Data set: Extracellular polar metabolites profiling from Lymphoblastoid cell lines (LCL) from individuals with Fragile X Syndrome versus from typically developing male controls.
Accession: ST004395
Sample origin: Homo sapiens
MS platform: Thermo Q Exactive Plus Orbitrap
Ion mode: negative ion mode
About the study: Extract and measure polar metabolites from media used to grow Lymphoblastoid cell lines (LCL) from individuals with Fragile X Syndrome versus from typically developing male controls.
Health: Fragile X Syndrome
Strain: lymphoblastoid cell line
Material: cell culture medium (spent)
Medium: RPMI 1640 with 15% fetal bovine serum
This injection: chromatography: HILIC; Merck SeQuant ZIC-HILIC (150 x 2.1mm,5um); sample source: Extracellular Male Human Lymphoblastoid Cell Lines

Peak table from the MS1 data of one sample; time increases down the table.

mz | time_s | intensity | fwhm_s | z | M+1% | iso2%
123.019 | 500 | 1.6e5 | 20 | - | - | -
191.056 | 500 | 1.5e5 | 53 | - | - | -
164.082 | 500 | 1.5e5 | 16 | - | - | -
164.046 | 500 | 1.5e5 | 14 | - | - | -
134.071 | 500 | 1.5e5 | 14 | - | - | -
110.043 | 500 | 1.5e5 | 14 | - | - | -
196.062 | 500 | 1.4e5 | 13 | - | - | -
356.051 | 500 | 1.3e5 | 15 | - | - | -
135.067 | 500 | 1.2e5 | 13 | - | - | -
218.992 | 500 | 1.1e5 | 11 | - | - | -
205.072 | 500 | 1.1e5 | 11 | - | - | -
155.035 | 500 | 1.0e5 | 14 | - | - | -
158.035 | 500 | 1.0e5 | 11 | - | - | -
203.093 | 500 | 1.0e5 | 13 | - | - | -
102.931 | 500 | 1.0e5 | 11 | - | - | -
78.965 | 500 | 9.4e4 | 114 | - | - | -
199.002 | 500 | 9.2e4 | 10 | - | - | -
191.093 | 500 | 9.2e4 | 13 | - | - | -
199.062 | 500 | 8.1e4 | 6 | - | - | -
170.046 | 500 | 7.9e4 | 14 | - | - | -
169.097 | 500 | 6.9e4 | 58 | - | - | -
246.100 | 500 | 5.1e4 | 4 | - | - | -
266.116 | 500 | 4.6e4 | 7 | - | - | -
221.067 | 500 | 4.6e4 | 4 | - | - | -
258.100 | 500 | 4.6e4 | 11 | - | - | -
385.147 | 500 | 4.4e4 | 14 | - | - | -
466.124 | 500 | 4.2e4 | 10 | - | - | -
607.228 | 500 | 4.8e4 | 13 | 1 | 28 | -
299.025 | 500 | 4.8e4 | 14 | - | - | -
101.932 | 502 | 3.6e5 | 16 | - | - | -
99.924 | 502 | 3.4e5 | 20 | - | - | -
99.044 | 502 | 2.8e5 | 26 | - | - | -
459.170 | 502 | 2.2e5 | 14 | - | - | -
145.116 | 502 | 2.1e5 | 11 | - | - | -
111.019 | 502 | 2.0e5 | 30 | - | - | -
145.043 | 502 | 1.8e5 | 6 | - | - | -
333.035 | 502 | 1.5e5 | 10 | - | - | -
119.060 | 502 | 1.4e5 | 17 | - | - | -
180.066 | 502 | 1.2e5 | 16 | - | - | -
204.088 | 502 | 1.2e5 | 11 | - | - | -
200.057 | 502 | 1.2e5 | 17 | - | - | -
96.055 | 502 | 1.1e5 | 13 | - | - | -
122.024 | 502 | 9.6e4 | 18 | - | - | -
201.997 | 502 | 9.4e4 | 17 | - | - | -
319.027 | 502 | 9.3e4 | 24 | - | - | -
230.068 | 502 | 7.1e4 | 13 | - | - | -
129.031 | 502 | 7.0e4 | 10 | - | - | -
168.014 | 502 | 5.9e4 | 17 | - | - | -
217.072 | 502 | 5.8e4 | 9 | - | - | -
649.216 | 502 | 5.8e4 | 16 | - | - | -
239.068 | 502 | 5.6e4 | 4 | - | - | -
240.100 | 502 | 5.3e4 | 4 | - | - | -
269.116 | 502 | 5.1e4 | 9 | - | - | -
454.091 | 502 | 4.7e4 | 11 | - | - | -
268.095 | 502 | 4.6e4 | 6 | - | - | -
474.077 | 502 | 4.4e4 | 13 | - | - | -
116.920 | 503 | 2.4e5 | 16 | - | - | -
479.105 | 503 | 1.3e5 | 12 | - | - | -
99.948 | 503 | 1.3e5 | 16 | - | - | -
145.074 | 503 | 1.2e5 | 11 | - | - | -
191.019 | 503 | 9.8e4 | 16 | - | - | -
145.076 | 503 | 8.5e4 | 7 | - | - | -
126.030 | 503 | 6.6e4 | 16 | - | - | -
647.156 | 503 | 5.7e4 | 11 | - | - | -
233.103 | 503 | 4.7e4 | 18 | - | - | -
452.096 | 503 | 3.5e5 | 13 | 1 | 29 | -
335.031 | 503 | 5.3e4 | 11 | - | - | -
162.048 | 504 | 2.6e5 | 44 | - | - | -
183.986 | 504 | 1.8e5 | 17 | - | - | -
467.149 | 504 | 1.4e5 | 9 | - | - | -
487.179 | 504 | 1.3e5 | 12 | 1 | 23 | -
113.925 | 504 | 1.3e5 | 17 | - | - | -
188.103 | 504 | 1.2e5 | 10 | - | - | -
278.043 | 504 | 1.0e5 | 10 | - | - | -
480.103 | 504 | 7.1e4 | 12 | - | - | -
277.115 | 504 | 6.5e4 | 6 | - | - | -
290.952 | 504 | 5.7e4 | 9 | - | - | -
481.100 | 504 | 5.4e4 | 14 | 1 | 22 | -
230.971 | 504 | 4.7e4 | 7 | - | - | -
188.056 | 506 | 1.7e5 | 26 | - | - | -
260.971 | 506 | 1.3e5 | 11 | 1 | 6 | -
132.042 | 506 | 1.1e5 | 11 | - | - | -
128.029 | 506 | 8.9e4 | 7 | - | - | -
445.154 | 506 | 8.6e4 | 11 | 1 | 29 | -
255.114 | 506 | 6.7e4 | 11 | - | - | -
150.959 | 506 | 6.3e4 | 9 | - | - | -
145.097 | 506 | 6.2e4 | 6 | - | - | -
164.071 | 506 | 5.8e4 | 19 | - | - | -
178.050 | 506 | 5.6e4 | 27 | - | - | -
105.018 | 506 | 4.5e4 | 9 | - | - | -
613.205 | 506 | 4.2e4 | 11 | 1 | 33 | -
253.987 | 507 | 2.1e5 | 27 | - | - | -
191.986 | 507 | 9.1e4 | 19 | - | - | -
98.966 | 507 | 7.4e4 | 23 | - | - | -
89.020 | 507 | 7.0e4 | 14 | - | - | -
156.066 | 507 | 6.7e4 | 6 | - | - | -
117.054 | 507 | 5.8e4 | 9 | - | - | -
115.002 | 507 | 5.1e4 | 7 | - | - | -
265.020 | 507 | 5.0e4 | 22 | - | - | -
158.081 | 507 | 4.9e4 | 10 | - | - | -
